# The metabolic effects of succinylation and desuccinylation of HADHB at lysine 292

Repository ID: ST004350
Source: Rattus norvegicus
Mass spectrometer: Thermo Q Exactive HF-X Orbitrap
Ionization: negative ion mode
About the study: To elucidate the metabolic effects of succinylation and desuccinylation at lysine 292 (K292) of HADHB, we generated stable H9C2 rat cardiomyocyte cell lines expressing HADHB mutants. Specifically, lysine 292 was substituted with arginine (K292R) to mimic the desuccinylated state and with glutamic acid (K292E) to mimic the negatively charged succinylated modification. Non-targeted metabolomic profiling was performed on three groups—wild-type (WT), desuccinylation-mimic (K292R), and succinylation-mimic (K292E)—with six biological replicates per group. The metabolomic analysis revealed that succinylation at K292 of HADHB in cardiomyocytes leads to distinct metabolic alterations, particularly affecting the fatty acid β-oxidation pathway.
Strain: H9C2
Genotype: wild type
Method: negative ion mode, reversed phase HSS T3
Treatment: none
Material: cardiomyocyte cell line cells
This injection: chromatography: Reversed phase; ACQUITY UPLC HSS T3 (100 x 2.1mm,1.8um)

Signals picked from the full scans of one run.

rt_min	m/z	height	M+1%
8.45	776.554	1.4e6	-
8.45	571.473	5.1e5	-
8.46	239.059	7.2e6	-
8.46	489.277	5.0e6	32
8.46	314.078	4.1e6	-
8.46	297.047	3.3e6	24
8.46	315.074	2.3e6	23
8.46	149.009	2.3e6	-
8.46	93.000	1.7e6	-
8.46	398.310	1.3e6	31
8.46	645.132	1.3e6	-
8.46	166.039	1.1e6	-
8.46	647.125	9.3e5	-
8.46	167.037	9.2e5	-
8.46	646.127	8.4e5	-
8.46	321.280	7.2e5	-
8.46	225.062	4.9e5	-
8.46	396.312	4.5e5	-
8.47	350.305	6.7e5	-
8.47	214.072	5.2e5	-
8.49	89.023	5.6e6	5
8.49	373.043	2.0e6	26
8.50	84.008	3.2e6	-
8.50	225.088	2.2e6	-
8.50	106.048	1.5e6	-
8.50	210.077	1.3e6	-
8.50	252.100	1.1e6	-
8.50	89.014	1.0e6	-
8.50	239.105	9.3e5	-
8.50	174.078	8.2e5	-
8.50	132.038	7.8e5	-
8.50	88.039	5.5e5	-
8.50	157.122	5.2e5	-
8.50	229.214	4.8e5	-
8.51	427.298	3.6e6	35
8.51	341.270	1.4e6	-
8.51	679.509	9.4e5	-
8.51	703.548	9.2e5	43
8.51	396.346	8.3e5	-
8.51	307.299	7.2e5	-
8.51	379.320	6.1e5	35
8.51	352.293	5.8e5	-
8.51	250.144	4.7e5	-
8.52	627.558	1.5e6	-
8.55	382.297	5.1e5	-
8.58	133.051	5.5e6	-
8.58	92.024	4.0e6	-
8.58	205.073	2.5e6	-
8.58	91.029	2.4e6	-
8.58	297.279	2.3e6	23
8.58	109.040	2.2e6	-
8.58	104.024	1.5e6	-
8.58	212.094	1.2e6	-
8.58	148.051	1.1e6	-
8.58	142.040	8.3e5	-
8.58	160.062	7.3e5	-
8.58	299.241	6.0e5	-
8.58	251.104	5.2e5	-
8.58	201.088	5.2e5	-
8.58	164.046	4.7e5	-
8.59	89.023	6.0e6	-
8.59	120.056	4.7e6	8
8.59	186.077	4.3e6	-
8.59	171.067	4.2e6	-
8.59	147.067	3.8e6	-
8.59	159.067	3.3e6	-
8.59	124.051	2.8e6	-
8.59	198.078	2.6e6	-
8.59	163.062	1.6e6	-
8.59	105.045	1.5e6	-
8.59	200.093	1.4e6	-
8.59	144.056	1.3e6	-
8.59	173.082	1.3e6	-
8.59	188.093	1.3e6	-
8.59	161.082	1.2e6	-
8.59	146.071	1.2e6	-
8.59	227.105	1.0e6	-
8.59	185.082	9.5e5	-
8.59	156.055	8.7e5	-
8.59	134.071	6.2e5	-
8.59	123.055	6.2e5	-
8.59	266.115	5.7e5	-
8.59	158.071	5.0e5	-
8.59	150.066	4.9e5	-
8.59	224.093	4.8e5	-
8.59	178.061	4.5e5	-
8.60	325.311	3.4e6	22
8.60	233.154	5.6e5	-
8.60	431.031	4.8e5	-
8.61	173.046	8.5e5	-
8.61	311.294	7.6e5	-
8.64	351.327	2.3e6	26
8.64	338.251	8.3e5	-
8.64	423.383	7.2e5	-
8.64	529.392	7.0e5	-
8.64	679.500	5.9e5	-
8.64	459.324	4.6e5	-
8.65	119.034	5.7e6	-
8.65	84.008	3.6e6	-
8.65	108.019	2.2e6	-
